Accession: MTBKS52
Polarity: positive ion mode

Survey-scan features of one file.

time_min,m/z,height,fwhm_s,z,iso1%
9.72,199.991,8.3e0,5,-,-
9.72,101.073,6.1e0,3,-,-
9.72,370.832,4.1e0,4,-,-
9.73,140.962,9.5e0,6,-,-
9.73,130.008,7.1e0,6,-,-
9.73,275.194,3.0e0,5,-,-
9.73,110.971,3.0e0,5,-,-
9.74,184.989,3.0e1,8,-,-
9.74,110.519,6.1e0,4,-,-
9.75,158.002,1.0e1,5,-,-
9.75,138.987,5.3e0,5,-,-
9.75,102.008,4.8e0,2,-,-
9.76,143.960,2.0e1,9,-,-
9.76,147.966,7.1e0,6,-,-
9.77,100.018,8.1e0,5,-,-
9.77,124.958,6.0e0,3,-,-
9.78,153.979,9.1e0,5,-,-
9.78,275.894,7.9e0,6,-,-
9.78,127.969,7.1e0,5,-,-
9.78,101.508,4.1e0,7,-,-
9.78,122.969,3.0e0,4,-,-
9.80,258.891,2.0e1,5,-,-
9.80,129.962,3.2e0,6,-,-
9.81,113.017,1.6e1,13,-,-
9.82,274.867,8.1e0,5,-,-
9.83,117.962,1.0e1,4,-,-
9.83,182.986,2.2e1,6,-,-
9.83,100.011,9.9e0,15,-,-
9.83,131.968,4.1e0,6,-,-
9.84,111.986,2.2e1,8,-,-
9.84,254.921,7.1e0,4,-,-
9.85,115.967,2.5e1,2,-,-
9.85,163.996,5.1e0,4,-,-
9.85,137.969,4.5e0,4,-,-
9.86,274.867,8.1e0,5,-,-
9.87,137.993,9.1e0,2,-,-
9.87,147.965,9.1e0,11,-,-
9.87,127.966,8.1e0,3,-,-
9.87,116.977,7.1e0,4,-,-
9.87,101.012,6.1e0,5,-,-
9.88,145.956,1.2e1,5,-,-
9.88,101.072,3.2e0,4,-,-
9.89,111.521,2.7e1,20,-,-
9.89,113.018,2.0e1,2,-,-
9.89,183.079,8.1e0,5,-,-
9.89,241.892,3.3e1,6,-,-
9.89,156.964,1.2e1,5,-,-
9.89,242.881,5.1e0,3,-,-
9.90,114.979,8.1e0,7,-,-
9.91,115.963,1.7e1,5,-,-
9.91,111.116,4.1e0,4,-,-
9.93,159.964,1.7e1,8,-,-
9.93,153.010,7.1e0,4,-,-
9.93,245.894,5.1e0,5,-,-
9.95,184.985,3.4e1,9,-,-
9.95,102.099,4.3e0,7,-,-
9.96,239.900,5.1e0,4,-,-
9.96,108.966,4.1e0,3,-,-
9.97,138.974,9.1e0,4,-,-
9.97,117.933,5.1e0,4,-,-
9.98,111.981,2.1e1,4,-,-
9.98,101.964,4.1e0,4,-,-
9.99,113.014,1.8e1,8,-,-
10.00,201.001,1.3e1,4,-,-
10.00,130.004,7.1e0,7,-,-
10.00,258.895,1.7e1,3,-,-
10.01,126.962,9.1e0,9,-,-
10.02,299.918,3.0e0,3,-,-
10.03,139.992,3.9e1,13,-,-
10.04,115.966,2.9e1,9,-,-
10.05,191.181,1.0e1,3,-,-
10.05,236.936,8.1e0,5,-,-
10.05,112.961,1.3e1,6,-,-
10.05,109.021,5.1e0,4,-,-
10.06,111.985,2.3e1,7,-,-
10.06,115.971,1.7e1,3,-,-
10.06,149.955,9.1e0,6,-,-
10.07,110.521,6.1e0,8,-,-
10.07,416.219,3.0e0,5,-,-
10.08,143.963,2.8e1,11,-,-
10.08,169.983,1.8e1,9,-,-
10.08,124.956,4.1e0,4,-,-
10.08,114.015,4.1e0,5,-,-
10.09,117.961,1.1e1,4,-,-
10.09,125.963,4.1e0,3,-,-
10.10,100.012,6.1e0,3,-,-
10.11,147.966,1.0e1,3,-,-
10.11,129.951,5.1e0,4,-,-
10.11,113.012,1.5e1,5,-,-
10.11,117.930,5.1e0,5,-,-
10.11,358.820,4.1e0,5,-,-
10.12,158.007,1.6e1,8,-,-
10.12,142.963,8.2e0,10,-,-
10.12,185.993,7.0e0,7,-,-
10.13,111.521,2.9e1,27,-,-
10.13,200.002,9.1e0,5,-,-
10.13,259.879,6.5e0,6,-,-
10.13,102.027,5.1e0,3,-,-
10.14,137.990,7.6e0,4,-,-
10.15,100.509,3.4e1,20,-,-
10.15,241.890,3.2e1,5,-,-
10.15,337.229,1.4e1,4,-,-
10.15,126.961,1.3e1,3,-,-
10.16,730.307,2.3e1,3,-,-
10.16,114.017,3.6e0,7,-,-
10.17,182.986,2.7e1,8,-,-
10.17,111.985,2.5e1,16,-,-
10.17,346.304,2.0e1,3,-,-
10.18,184.985,2.9e1,12,-,-
10.18,165.987,1.5e1,5,-,-
10.18,153.978,1.3e1,2,-,-
10.18,171.989,1.0e1,6,-,-
10.19,367.152,1.8e1,8,-,-
10.19,694.412,1.8e1,5,-,-
10.20,130.007,7.1e0,8,-,-
10.20,261.234,6.1e0,4,-,-
10.20,146.979,5.1e0,5,-,-
10.20,163.996,5.1e0,3,-,-
10.20,403.824,4.1e0,6,-,-
10.21,117.924,4.1e0,5,-,-
10.21,140.471,3.0e0,3,-,-
10.22,153.985,1.0e1,2,-,-
10.22,571.251,6.1e0,3,-,-
10.23,112.519,2.0e1,2,-,-
10.24,147.966,9.2e0,4,-,-
10.24,110.524,6.8e0,3,-,-
10.24,116.980,4.1e0,4,-,-
10.25,156.968,1.6e1,5,-,-
10.25,100.011,9.1e0,12,-,-
10.25,191.195,6.2e0,3,-,-
10.25,366.637,4.1e0,4,-,-
10.26,354.291,9.1e0,4,-,-
10.26,101.515,4.1e0,3,-,-
10.27,140.993,1.5e1,5,-,-
10.27,143.961,2.0e1,4,-,-
10.27,102.032,6.1e0,7,-,-
10.28,101.086,5.1e0,3,-,-
10.29,243.886,1.2e1,9,-,-
10.29,114.971,8.1e0,4,-,-
10.30,143.965,3.2e1,6,-,-
10.30,113.018,1.9e1,9,-,-
10.30,367.141,1.3e1,4,-,-
10.31,353.272,4.1e1,4,-,-
10.31,476.284,3.8e1,5,-,-
10.31,184.989,2.9e1,6,-,-
10.31,101.072,1.0e1,8,-,-
10.31,114.976,1.0e1,4,-,-
10.31,318.301,6.1e0,3,-,-
10.32,115.967,2.4e1,15,-,-
10.32,144.981,7.1e0,5,-,-
10.33,275.913,6.5e0,6,-,-
10.33,110.522,6.1e0,4,-,-
10.33,732.266,5.1e0,2,-,-
10.33,390.327,8.6e0,6,-,-
10.33,131.980,3.0e0,5,-,-
10.34,213.891,6.2e0,10,-,-
10.36,337.245,1.6e1,8,-,-
10.36,223.989,9.8e0,3,-,-
10.36,125.967,5.1e0,2,-,-
10.37,139.990,3.7e1,16,-,-
10.37,182.978,2.7e1,8,-,-
10.37,159.970,1.5e1,7,-,-
10.37,178.988,8.1e0,4,-,-
10.37,242.899,8.1e0,5,-,-
10.38,128.952,3.5e1,4,-,-
10.38,137.968,8.1e0,3,-,-
10.38,199.988,7.6e0,6,-,-
10.38,695.411,6.1e0,3,-,-
10.38,191.185,6.1e0,4,-,-
10.38,102.009,5.1e0,5,-,-
10.38,101.506,4.1e0,4,-,-
10.39,154.997,2.4e1,4,-,-
10.39,187.973,7.1e0,8,-,-
10.40,143.958,2.5e1,9,-,-
10.40,102.091,9.1e0,2,-,-
10.40,660.365,6.1e0,8,-,-
10.40,408.836,3.0e0,4,-,-
10.41,113.015,1.6e1,8,-,-
10.43,700.372,1.1e1,3,-,-
10.43,390.334,1.0e1,5,-,-
10.43,114.968,1.0e1,3,-,-
10.44,117.962,1.0e1,6,-,-
10.44,236.940,7.1e0,6,-,-
10.44,124.961,6.1e0,5,-,-
10.44,367.145,2.2e1,7,-,-
10.44,335.255,1.6e1,5,-,-
10.44,165.983,1.4e1,8,-,-
10.44,126.962,1.1e1,6,-,-
10.45,139.991,4.1e1,15,-,-
10.45,730.288,3.0e1,8,-,-
10.45,165.989,1.8e1,8,-,-
10.45,201.016,1.4e1,3,-,-
10.45,100.013,1.1e1,4,-,-
10.45,366.647,7.1e0,6,-,-
10.46,171.996,1.7e1,5,-,-
10.47,111.985,2.0e1,6,-,-
10.48,700.354,8.1e0,5,-,-
10.48,163.997,7.1e0,3,-,-
10.48,110.514,3.0e0,3,-,-
10.49,184.989,2.8e1,7,-,-
10.49,112.962,1.4e1,4,-,-
10.49,140.958,9.1e0,5,-,-
10.49,155.969,5.1e0,3,-,-
10.49,366.152,1.1e1,4,-,-
10.49,101.510,5.8e0,2,-,-
10.50,335.262,1.9e1,4,-,-
10.52,154.988,2.1e1,4,-,-
10.52,303.889,1.4e1,6,-,-
10.52,114.971,1.3e1,3,-,-
10.52,153.983,1.0e1,3,-,-
10.52,101.069,8.1e0,2,-,-
10.53,115.964,1.9e1,4,-,-
10.53,695.419,8.1e0,3,-,-
10.53,412.219,6.1e0,2,-,-
10.54,241.886,3.4e1,8,-,-
10.54,148.971,5.1e0,4,-,-
10.54,102.091,9.1e0,3,-,-
10.54,520.248,8.0e0,4,-,-
10.55,144.985,9.1e0,6,-,-
10.55,185.990,5.1e0,4,-,-
10.57,113.016,2.0e1,18,-,-
10.57,171.991,1.5e1,5,-,-
10.57,100.018,7.1e0,3,-,-
10.57,195.994,4.1e0,2,-,-
10.59,112.518,1.9e1,12,-,-
10.59,153.976,1.6e1,3,-,-
10.59,126.960,7.1e0,5,-,-
10.60,109.022,5.1e0,6,-,-
10.60,139.459,3.6e0,4,-,-
10.60,111.983,2.1e1,17,-,-
10.60,730.297,1.7e1,3,-,-
10.60,366.379,6.3e0,5,-,-
10.61,258.886,1.7e1,5,-,-
10.61,244.886,6.1e0,4,-,-
10.62,101.960,4.1e0,5,-,-
10.63,100.012,1.1e1,5,-,-
10.64,102.029,7.1e0,5,-,-
10.64,125.964,7.1e0,3,-,-
10.64,199.991,7.1e0,5,-,-
10.64,148.969,5.1e0,3,-,-
10.64,117.929,3.2e0,5,-,-
10.64,111.698,3.1e0,6,-,-
10.65,101.008,5.1e0,3,-,-
10.65,102.125,4.1e0,8,-,-
10.66,114.976,6.1e0,4,-,-
10.66,187.977,6.1e0,3,-,-
10.66,225.914,3.0e0,3,-,-
10.67,184.986,3.5e1,20,-,-
10.67,137.992,6.1e0,3,-,-
10.67,239.890,5.1e0,6,-,-
10.67,153.948,3.0e0,4,-,-
10.68,101.071,8.8e0,3,-,-
10.68,126.979,6.1e0,4,-,-
10.69,241.890,3.6e1,10,-,-
10.69,143.964,2.5e1,3,-,-
10.69,275.898,8.1e0,6,-,-
10.70,112.521,1.7e1,7,-,-
10.70,492.289,1.3e1,6,-,-
10.70,261.223,8.1e0,6,-,-
10.70,137.959,5.1e0,3,-,-
10.70,114.017,5.1e0,3,-,-
10.71,158.006,1.7e1,6,-,-
10.71,151.990,5.1e0,5,-,-
10.71,497.310,4.1e0,5,-,-
10.71,100.017,1.4e1,4,-,-
10.71,242.889,7.1e0,4,-,-
10.72,182.990,2.7e1,5,-,-
10.72,101.507,6.1e0,13,-,-
10.72,110.949,3.0e0,7,-,-
10.74,101.510,7.1e0,3,-,-
10.74,515.329,3.0e0,6,-,-
10.75,102.016,7.1e0,3,-,-
10.76,571.227,3.0e0,7,-,-
10.76,101.008,6.1e0,3,-,-
10.77,111.519,2.7e1,14,-,-
10.78,699.379,1.2e1,4,-,-
10.78,213.884,7.1e0,5,-,-
10.78,492.271,5.2e0,6,-,-
10.79,143.962,3.3e1,7,-,-
10.79,353.276,2.8e1,4,-,-
10.79,101.013,4.1e0,6,-,-
10.80,102.128,5.1e0,3,-,-
10.80,101.972,3.0e0,4,-,-
10.81,140.994,2.4e1,5,-,-
10.81,468.327,6.1e0,5,-,-
10.82,147.966,9.7e0,5,-,-
10.83,519.327,2.6e1,3,-,-
10.84,182.981,3.0e1,5,-,-
10.84,476.291,2.5e1,6,-,-
10.84,158.003,1.4e1,5,-,-
10.84,278.230,1.1e1,4,-,-
10.84,102.021,7.1e0,6,-,-
10.84,100.964,3.0e0,5,-,-
10.85,112.518,1.6e1,4,-,-
10.85,171.995,1.2e1,3,-,-
10.85,113.516,4.1e0,11,-,-
10.86,111.524,2.4e1,4,-,-
10.86,178.995,5.1e0,4,-,-
10.86,102.090,4.1e0,6,-,-
10.87,115.967,3.0e1,42,-,-
10.87,125.967,7.1e0,3,-,-
10.87,129.953,5.1e0,7,-,-
10.87,258.895,1.8e1,6,-,-
10.87,286.902,6.5e0,3,-,-
10.87,126.971,5.1e0,5,-,-
10.87,147.932,4.1e0,4,-,-
10.88,102.030,6.2e0,4,-,-
10.88,199.984,3.0e0,7,-,-
10.90,171.992,1.4e1,4,-,-
10.90,160.978,7.1e0,6,-,-
10.90,187.959,6.6e0,4,-,-
10.90,102.093,6.1e0,7,-,-
10.91,139.989,4.1e1,17,-,-
10.91,360.818,4.1e0,7,-,-
10.92,112.515,1.6e1,3,-,-
10.93,151.985,5.1e0,3,-,-
10.93,559.187,5.1e0,4,-,-
10.93,182.985,3.4e1,4,-,-
10.94,334.256,1.3e1,5,-,-
10.94,117.963,1.2e1,6,-,-
10.94,114.971,8.1e0,4,-,-
10.95,115.970,3.2e1,7,-,-
10.96,112.521,2.2e1,6,-,-
10.96,110.515,3.1e0,4,-,-
10.97,335.236,5.1e0,4,-,-
10.98,487.248,1.7e1,4,-,-
10.98,137.974,5.1e0,4,-,-
10.98,154.997,2.6e1,10,-,-
10.98,113.018,2.0e1,9,-,-
10.98,111.982,1.8e1,10,-,-
10.98,156.983,1.8e1,5,-,-
10.98,101.069,7.1e0,9,-,-
10.99,183.980,5.1e0,6,-,-
10.99,164.987,3.0e0,4,-,-
11.00,169.977,1.2e1,5,-,-
11.00,114.018,5.1e0,9,-,-
11.00,124.957,4.5e0,6,-,-
11.03,505.257,2.2e1,5,-,-
11.03,171.156,6.1e0,4,-,-
11.04,159.972,1.5e1,4,-,-
11.04,178.995,6.1e0,3,-,-
11.04,158.003,1.6e1,6,-,-
11.04,101.509,1.0e1,20,-,-
11.04,101.043,3.0e0,4,-,-
11.05,101.014,1.0e1,4,-,-
11.05,109.025,3.0e0,4,-,-
11.06,223.989,1.1e1,5,-,-
11.06,114.969,1.0e1,5,-,-
11.06,337.274,6.1e0,2,-,-
11.06,187.958,4.8e0,5,-,-
11.07,113.016,2.1e1,9,-,-
11.07,256.920,9.1e0,5,-,-
11.08,527.251,5.1e0,4,-,-
11.09,154.967,8.8e0,6,-,-
11.09,160.984,4.1e0,6,-,-
11.10,171.995,1.0e1,3,-,-
11.10,148.964,4.1e0,12,-,-
11.11,112.517,2.2e1,8,-,-
11.12,579.287,3.6e1,4,-,-
11.12,635.218,1.6e1,6,-,-
11.12,258.890,1.5e1,5,-,-
11.12,157.000,9.1e0,5,-,-
11.12,201.012,8.7e0,3,-,-
11.12,239.893,4.1e0,5,-,-
11.13,146.985,4.1e0,3,-,-
11.14,176.968,5.1e0,7,-,-
11.14,209.006,4.1e0,3,-,-
11.15,155.978,5.5e0,5,-,-
11.16,165.986,1.5e1,5,-,-
11.16,101.068,6.1e0,5,-,-
11.16,239.893,4.1e0,5,-,-
11.17,144.990,1.4e1,3,-,-
11.17,137.968,8.2e0,3,-,-
11.18,140.995,2.0e1,5,-,-
11.19,128.957,4.1e1,4,-,-
11.19,138.973,5.1e0,7,-,-
11.19,129.952,3.0e0,3,-,-
11.20,100.012,1.2e1,4,-,-
11.20,110.522,7.1e0,4,-,-
11.20,281.094,4.1e0,6,-,-
11.20,243.890,1.4e1,11,-,-
11.20,527.250,7.1e0,5,-,-
11.21,112.520,1.4e1,6,-,-
11.21,153.985,1.4e1,7,-,-
11.23,522.288,3.1e1,5,-,-
11.23,154.987,2.4e1,6,-,-
11.23,633.211,8.6e0,5,-,-
11.23,303.885,8.1e0,5,-,-
11.23,100.967,5.0e0,8,-,-
11.23,101.956,4.1e0,3,-,-
11.24,112.959,1.3e1,12,-,-
11.25,201.007,8.1e0,8,-,-
11.26,159.967,1.2e1,7,-,-
11.26,467.119,8.4e0,4,-,-
11.26,169.977,1.7e1,3,-,-
11.27,482.320,9.4e0,5,-,-
11.27,101.511,6.4e0,6,-,-
11.27,183.951,5.1e0,5,-,-
11.28,100.015,8.9e0,4,-,-
11.28,187.960,7.1e0,7,-,-
